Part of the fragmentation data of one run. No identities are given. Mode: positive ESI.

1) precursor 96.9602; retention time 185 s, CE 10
mass,abundance
88.6074,999
90.7121,1000

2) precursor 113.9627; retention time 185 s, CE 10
mass,abundance
51.4111,847
59.1034,824
98.7257,824
98.9614,1000
109.1781,824

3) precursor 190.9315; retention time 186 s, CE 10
mass,abundance
68.8612,571
98.7438,536
107.0467,1000
114.9358,781
133.0859,536
166.3653,500

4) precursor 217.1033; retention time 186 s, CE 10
mass,abundance
65.0096,109
136.9215,307
139.8815,248
177.9307,453
178.8232,109
205.1563,153
217.1026,1000

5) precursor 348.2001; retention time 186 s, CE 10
mass,abundance
97.0272,364
125.9415,273
164.8433,273
172.8067,291
177.0577,764
187.7896,273
204.8317,727
220.8711,709
271.1137,255
311.6933,255
327.0920,345
348.2015,1000

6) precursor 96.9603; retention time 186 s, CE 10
mass,abundance
71.0027,1000
91.4099,1000

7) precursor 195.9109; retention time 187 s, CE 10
mass,abundance
82.9013,700
90.9867,750
98.9241,750
113.9632,1000
116.9289,750
158.9379,750
171.7985,750

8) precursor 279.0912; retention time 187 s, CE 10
mass,abundance
120.8825,600
165.7991,255
171.0416,255
172.8611,782
173.0496,326
201.0480,1000
201.0634,364
223.0043,418
259.9690,273
279.0953,636

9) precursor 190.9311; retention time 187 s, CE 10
mass,abundance
57.1937,408
63.5664,318
72.0996,341
102.5634,679
128.2897,544
137.1815,341
142.0110,1000

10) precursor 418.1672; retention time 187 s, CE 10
mass,abundance
75.0875,321
83.0545,375
106.0640,1000
106.0673,356
107.0693,696
118.0658,696
216.9592,446
220.0963,357
236.0549,535
256.0256,286
260.8140,731
327.3215,393
381.0183,303
400.1664,607
418.1643,268

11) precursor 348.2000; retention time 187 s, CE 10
mass,abundance
75.0970,372
144.0997,326
161.9051,326
166.8616,1000
186.1152,791
188.9026,326
195.8407,651
218.8902,372

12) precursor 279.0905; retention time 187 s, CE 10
mass,abundance
103.9941,224
117.9567,283
201.0457,821
219.8953,373
279.0891,1000

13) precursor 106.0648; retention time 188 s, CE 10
mass,abundance
68.4411,942
71.4084,1000

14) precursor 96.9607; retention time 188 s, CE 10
mass,abundance
67.4862,1000

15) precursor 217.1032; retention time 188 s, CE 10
mass,abundance
76.0641,175
117.0246,175
118.9200,300
136.9296,575
155.9090,1000
169.0844,400
177.9491,188
217.1016,544

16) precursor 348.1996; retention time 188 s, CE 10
mass,abundance
63.8839,311
204.8307,421
270.1286,333
305.2946,643
318.2205,333
348.1964,381
348.2037,1000

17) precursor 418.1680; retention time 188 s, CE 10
mass,abundance
97.0239,202
106.0634,1000
126.8765,167
133.9727,167
201.9912,190
205.1467,179
217.0913,167
232.0954,202
262.7528,250
302.1866,238
378.7549,274

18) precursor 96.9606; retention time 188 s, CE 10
mass,abundance
53.6788,1000
64.9785,800
73.4622,750
76.8185,750
95.2279,750

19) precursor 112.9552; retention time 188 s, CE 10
mass,abundance
73.1655,945
73.5277,945
87.5555,1000
100.0383,945

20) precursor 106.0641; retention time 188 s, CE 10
mass,abundance
54.8080,999
71.0494,1000
103.8144,933

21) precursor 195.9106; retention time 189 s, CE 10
mass,abundance
75.0266,372
110.8538,400
133.9221,1000
134.8266,350

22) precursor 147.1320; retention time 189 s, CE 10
mass,abundance
52.7329,1000
70.8227,737
125.0938,1000

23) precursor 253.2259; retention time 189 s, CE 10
mass,abundance
67.9412,291
72.0787,522
72.0824,242
98.0157,400
125.0968,357
182.1518,552
182.1591,663
210.1851,1000
253.2280,291

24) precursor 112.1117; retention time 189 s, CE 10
mass,abundance
50.5016,876
64.9028,824
96.5440,1000

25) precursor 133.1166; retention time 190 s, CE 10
mass,abundance
52.0318,785
68.1828,785
77.5907,1000
78.3385,785
85.6497,818
90.6039,897
117.0375,841

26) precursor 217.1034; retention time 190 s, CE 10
mass,abundance
54.9972,298
72.1008,319
95.8587,298
136.9284,447
140.9001,357
154.9292,404
162.8231,319
182.1178,468
213.7491,362
217.1033,1000

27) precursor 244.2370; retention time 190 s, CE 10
mass,abundance
159.1952,643
227.2145,821
244.2347,1000

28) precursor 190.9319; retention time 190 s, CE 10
mass,abundance
77.7314,875
90.6309,938
167.3137,1000
188.2050,875

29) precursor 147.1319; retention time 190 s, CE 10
mass,abundance
52.2781,400
87.4243,428
133.1157,1000
133.8589,428

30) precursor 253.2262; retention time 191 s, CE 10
mass,abundance
60.9267,237
64.0797,237
72.0810,254
125.8851,271
145.1535,237
182.1414,254
182.1480,271
193.9516,1000
211.0038,237
234.7824,237

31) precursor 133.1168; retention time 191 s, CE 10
mass,abundance
58.1263,875
102.9151,1000

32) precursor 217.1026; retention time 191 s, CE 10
mass,abundance
75.0159,278
130.0284,352
145.8772,296
217.1016,1000

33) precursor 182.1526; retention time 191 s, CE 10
mass,abundance
54.9742,536
99.9333,714
103.3440,500
142.5123,1000

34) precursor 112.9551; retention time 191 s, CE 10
mass,abundance
60.6371,583
65.3169,619
72.9367,1000

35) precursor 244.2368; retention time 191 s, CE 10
mass,abundance
73.9678,378
97.0273,1000
176.9827,459
227.2110,919

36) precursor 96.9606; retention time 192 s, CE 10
mass,abundance
78.1655,1000

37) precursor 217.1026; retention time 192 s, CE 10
mass,abundance
112.9891,607
128.0933,190
136.9230,279
136.9314,253
217.1052,1000

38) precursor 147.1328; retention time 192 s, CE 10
mass,abundance
98.9614,1000
108.7652,795
108.7790,795
124.1478,848

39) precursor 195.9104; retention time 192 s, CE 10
mass,abundance
52.3278,824
72.9358,941
75.8822,824
114.9686,1000
152.5076,882

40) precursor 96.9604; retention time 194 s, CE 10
mass,abundance
55.5382,1000
64.5099,875
67.4189,875
87.7709,938

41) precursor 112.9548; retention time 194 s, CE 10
mass,abundance
66.1518,579
72.9368,1000
75.2903,618
86.8554,579
93.5649,540
99.2878,579
109.2105,579

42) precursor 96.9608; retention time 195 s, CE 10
mass,abundance
51.4051,1000
54.2743,1000

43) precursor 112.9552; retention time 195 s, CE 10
mass,abundance
54.7964,1000
78.9169,1000
110.4239,1000

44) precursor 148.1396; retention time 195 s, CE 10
mass,abundance
55.7909,743
69.0012,793
69.5702,823
75.5200,902
83.8195,795
105.6562,743
107.2469,743
112.9552,1000
119.7245,849
122.9696,743
131.4902,743

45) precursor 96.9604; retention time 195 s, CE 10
mass,abundance
60.3244,875
62.6502,1000
92.9404,931

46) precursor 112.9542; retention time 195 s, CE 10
mass,abundance
79.4868,1000

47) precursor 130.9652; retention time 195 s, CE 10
mass,abundance
52.3415,682
65.0949,636
107.5025,682
110.4503,636
114.6024,1000

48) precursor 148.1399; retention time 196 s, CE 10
mass,abundance
71.9268,942
123.9230,942
128.9687,1000
143.9824,942

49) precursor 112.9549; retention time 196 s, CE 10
mass,abundance
65.3896,938
65.7758,938
69.2026,1000
75.0800,875
83.9009,938
89.7133,938

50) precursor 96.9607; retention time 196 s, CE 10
mass,abundance
50.8952,933
65.0017,1000
68.2550,933
85.5968,1000

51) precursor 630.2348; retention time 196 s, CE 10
mass,abundance
71.8916,233
89.0628,267
121.0986,233
147.0437,1000
308.3154,250
326.8708,233
404.6686,383
422.2022,233
440.0732,233
488.9787,267
505.7153,250
591.6710,233
628.0262,317

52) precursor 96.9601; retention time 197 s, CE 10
mass,abundance
50.7052,1000
69.9920,933
74.9001,1000
75.4648,933

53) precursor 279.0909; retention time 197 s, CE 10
mass,abundance
73.0790,184
94.9650,99
167.8251,125
167.8455,105
171.0345,158
184.8086,92
190.9325,105
196.9111,230
201.0447,1000
202.0468,158
279.0900,852

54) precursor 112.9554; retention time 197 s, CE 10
mass,abundance
69.2450,1000
72.6577,1000
103.5751,1000

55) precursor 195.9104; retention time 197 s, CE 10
mass,abundance
64.0876,737
100.0361,737
137.9224,1000
156.9603,895
162.0957,737

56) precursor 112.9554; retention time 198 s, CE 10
mass,abundance
69.9021,1000
74.9513,933
76.9069,1000
93.0604,933

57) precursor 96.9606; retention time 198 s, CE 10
mass,abundance
71.9175,1000

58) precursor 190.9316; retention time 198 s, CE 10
mass,abundance
107.0461,969
111.9379,438
121.9685,656
135.0423,594
168.8763,438
172.9461,906
177.0562,1000

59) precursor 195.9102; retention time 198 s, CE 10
mass,abundance
60.0477,221
88.9556,1000
101.9990,265
113.1272,206
139.9640,279
170.1382,206

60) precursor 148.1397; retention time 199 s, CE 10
mass,abundance
81.0255,298
84.0810,1000
85.0834,326
89.9411,633
112.1113,428
112.9575,633
141.1394,979

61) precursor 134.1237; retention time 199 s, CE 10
mass,abundance
50.7036,1000
55.8938,552
56.3476,518
74.5938,518
75.5009,483
79.6642,483
100.5807,518
116.7611,483
129.7717,483

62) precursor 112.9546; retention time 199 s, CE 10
mass,abundance
69.0426,700
71.7307,750
71.9942,750
85.9759,950
89.2436,1000
90.1893,700
90.3994,750

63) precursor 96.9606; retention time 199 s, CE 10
mass,abundance
61.2599,875
62.6342,1000
79.7142,938

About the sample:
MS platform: Waters SYNAPT G2-S
